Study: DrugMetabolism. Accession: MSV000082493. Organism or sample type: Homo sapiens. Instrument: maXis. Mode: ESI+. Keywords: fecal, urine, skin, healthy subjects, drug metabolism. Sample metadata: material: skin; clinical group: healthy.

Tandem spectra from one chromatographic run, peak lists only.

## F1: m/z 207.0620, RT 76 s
99.081 : 61
122.095 : 59
123.079 : 61
125.097 : 47
127.073 : 53
129.952 : 51
165.054 : 59
166.064 : 61
178.042 : 53
178.998 : 51
184.065 : 66
186.004 : 74
195.068 : 59
207.063 : 999

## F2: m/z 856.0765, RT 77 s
197.038 : 72
232.072 : 88
233.080 : 831
234.088 : 83
235.014 : 75
235.059 : 999
239.085 : 120
416.061 : 67
426.940 : 61
595.341 : 80
630.852 : 67
641.240 : 75
644.005 : 583
645.014 : 83

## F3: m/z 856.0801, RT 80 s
135.040 : 56
213.076 : 54
233.075 : 210
235.057 : 999
236.062 : 254
341.019 : 63
374.032 : 56
512.902 : 65
548.981 : 56
644.011 : 476
644.060 : 180
644.140 : 77
645.012 : 147
717.309 : 54

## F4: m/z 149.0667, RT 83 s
102.052 : 552
105.028 : 973
105.960 : 657
114.020 : 657
116.024 : 631
131.005 : 999
131.076 : 762
132.000 : 578
135.030 : 841

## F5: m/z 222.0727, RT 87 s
120.993 : 338
136.923 : 354
150.969 : 292
156.927 : 308
161.063 : 369
163.073 : 431
170.960 : 292
185.083 : 415
186.088 : 907
189.031 : 507
195.090 : 384
203.032 : 415
204.060 : 999
205.054 : 461

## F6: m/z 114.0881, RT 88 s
90.944 : 62
100.936 : 96
114.088 : 999

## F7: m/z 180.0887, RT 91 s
83.044 : 29
125.091 : 44
127.048 : 34
143.107 : 77
144.069 : 47
157.969 : 45
159.055 : 45
159.088 : 67
163.074 : 32
164.073 : 70
171.042 : 40
171.085 : 999
176.085 : 32
180.091 : 479

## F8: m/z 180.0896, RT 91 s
123.038 : 39
125.093 : 130
129.976 : 32
146.021 : 30
158.023 : 30
159.038 : 73
159.085 : 45
162.080 : 118
168.089 : 51
171.084 : 999
172.092 : 33
176.999 : 38
177.071 : 30
180.090 : 718

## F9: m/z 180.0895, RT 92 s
85.060 : 20
125.092 : 25
139.954 : 16
140.955 : 25
143.103 : 61
144.060 : 17
144.101 : 19
157.972 : 18
159.090 : 22
162.079 : 100
168.089 : 24
171.085 : 999
172.086 : 56
180.089 : 626

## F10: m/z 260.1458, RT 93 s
85.062 : 58
125.096 : 117
143.104 : 268
144.060 : 51
147.026 : 45
160.988 : 64
162.076 : 69
171.084 : 620
180.088 : 999
181.094 : 54
217.069 : 144
242.013 : 39
242.034 : 39
243.031 : 105

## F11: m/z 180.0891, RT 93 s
97.100 : 35
125.090 : 28
134.056 : 49
143.107 : 47
143.126 : 53
144.056 : 131
155.032 : 33
159.083 : 30
162.086 : 49
171.002 : 35
171.084 : 999
172.083 : 53
174.053 : 32
180.089 : 881

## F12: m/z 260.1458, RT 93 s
85.060 : 68
125.092 : 115
143.105 : 423
143.979 : 51
152.053 : 42
162.076 : 50
171.005 : 38
171.082 : 347
172.084 : 53
180.090 : 999
199.063 : 119
201.988 : 44
217.073 : 112
218.073 : 36

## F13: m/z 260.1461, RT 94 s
107.086 : 50
125.094 : 138
143.105 : 284
159.974 : 59
162.080 : 92
171.085 : 793
176.981 : 87
180.089 : 999
182.085 : 50
188.982 : 63
199.073 : 52
217.074 : 94
243.032 : 49
244.036 : 56

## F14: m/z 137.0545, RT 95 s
82.060 : 106
118.038 : 79
127.049 : 76
137.056 : 999

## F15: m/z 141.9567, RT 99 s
83.043 : 121
85.063 : 226
90.939 : 180
97.095 : 201
100.033 : 242
107.080 : 272
113.960 : 88
118.020 : 134
118.044 : 238
120.017 : 113
125.094 : 999
127.048 : 226
129.015 : 138
139.057 : 121

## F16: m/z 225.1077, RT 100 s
105.027 : 54
121.023 : 79
124.034 : 54
125.959 : 62
153.995 : 59
177.093 : 67
179.102 : 49
194.001 : 84
198.070 : 59
207.133 : 57
208.064 : 62
212.017 : 67
212.978 : 54
225.107 : 999

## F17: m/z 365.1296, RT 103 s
123.043 : 294
221.080 : 264
224.974 : 397
244.091 : 250
259.093 : 500
295.954 : 279
303.089 : 999
336.908 : 235
337.231 : 235
363.216 : 309
363.255 : 264

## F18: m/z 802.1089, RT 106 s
143.099 : 105
179.070 : 74
181.083 : 999
182.086 : 189
183.098 : 411
184.107 : 79
607.894 : 65
622.024 : 69
644.012 : 253
645.027 : 65
662.973 : 67
720.092 : 81
755.805 : 69
799.907 : 76

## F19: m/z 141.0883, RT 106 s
82.064 : 51
85.021 : 45
97.061 : 999
98.064 : 90
98.865 : 39
117.037 : 60
125.089 : 49
128.951 : 33
141.088 : 602

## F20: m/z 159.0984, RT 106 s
91.947 : 38
95.081 : 85
97.062 : 336
101.058 : 54
106.986 : 57
116.974 : 82
121.048 : 75
125.000 : 41
128.946 : 62
135.941 : 60
139.952 : 47
141.088 : 999
146.961 : 115
159.101 : 85

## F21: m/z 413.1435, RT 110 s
225.106 : 140
251.085 : 193
255.117 : 105
257.135 : 53
270.037 : 57
285.078 : 59
286.138 : 64
292.990 : 59
313.025 : 88
386.967 : 64
394.167 : 51
411.071 : 73
411.137 : 57
413.142 : 999

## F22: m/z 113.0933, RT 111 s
90.943 : 224
99.947 : 72
100.938 : 50
113.092 : 999

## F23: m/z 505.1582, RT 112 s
175.034 : 442
201.088 : 377
233.075 : 377
269.078 : 999
307.891 : 393
308.046 : 393
315.712 : 377
337.099 : 720
345.196 : 426
353.123 : 393
369.078 : 720
381.132 : 475
407.243 : 426
428.962 : 508

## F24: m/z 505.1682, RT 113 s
85.024 : 47
137.053 : 55
165.089 : 45
180.085 : 49
225.125 : 63
261.109 : 53
295.113 : 45
296.114 : 45
337.109 : 176
340.125 : 79
346.107 : 63
427.082 : 57
441.194 : 89
505.167 : 999

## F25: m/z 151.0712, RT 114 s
80.988 : 70
105.036 : 97
105.957 : 140
108.955 : 103
115.056 : 67
131.950 : 60
131.996 : 53
151.071 : 999

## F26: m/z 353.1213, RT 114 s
145.045 : 74
181.083 : 66
195.068 : 124
195.089 : 95
199.089 : 66
213.070 : 87
215.032 : 71
217.159 : 82
242.021 : 129
243.059 : 76
249.956 : 82
265.136 : 66
271.079 : 79
353.123 : 999

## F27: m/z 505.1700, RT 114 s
211.765 : 87
233.071 : 69
238.984 : 78
314.946 : 63
326.840 : 63
337.101 : 302
340.229 : 65
343.118 : 76
362.041 : 74
374.059 : 63
445.039 : 81
445.929 : 74
482.964 : 69
505.170 : 999

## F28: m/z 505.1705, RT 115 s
169.067 : 58
198.071 : 181
213.033 : 60
233.098 : 111
257.062 : 97
260.068 : 60
267.116 : 63
267.158 : 70
313.035 : 60
335.107 : 82
337.105 : 357
411.889 : 58
485.845 : 58
505.173 : 999

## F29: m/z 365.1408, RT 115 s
103.037 : 47
181.078 : 47
192.017 : 45
195.061 : 249
196.068 : 85
243.108 : 45
247.075 : 49
285.050 : 67
294.915 : 51
301.065 : 55
310.041 : 49
346.888 : 59
363.258 : 51
365.137 : 999

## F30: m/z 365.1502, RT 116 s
175.035 : 273
179.069 : 231
195.061 : 999
210.963 : 294
223.961 : 242
233.069 : 357
257.037 : 284
259.074 : 337
275.031 : 221
284.160 : 221
332.887 : 326
337.063 : 284
347.319 : 263
363.072 : 252
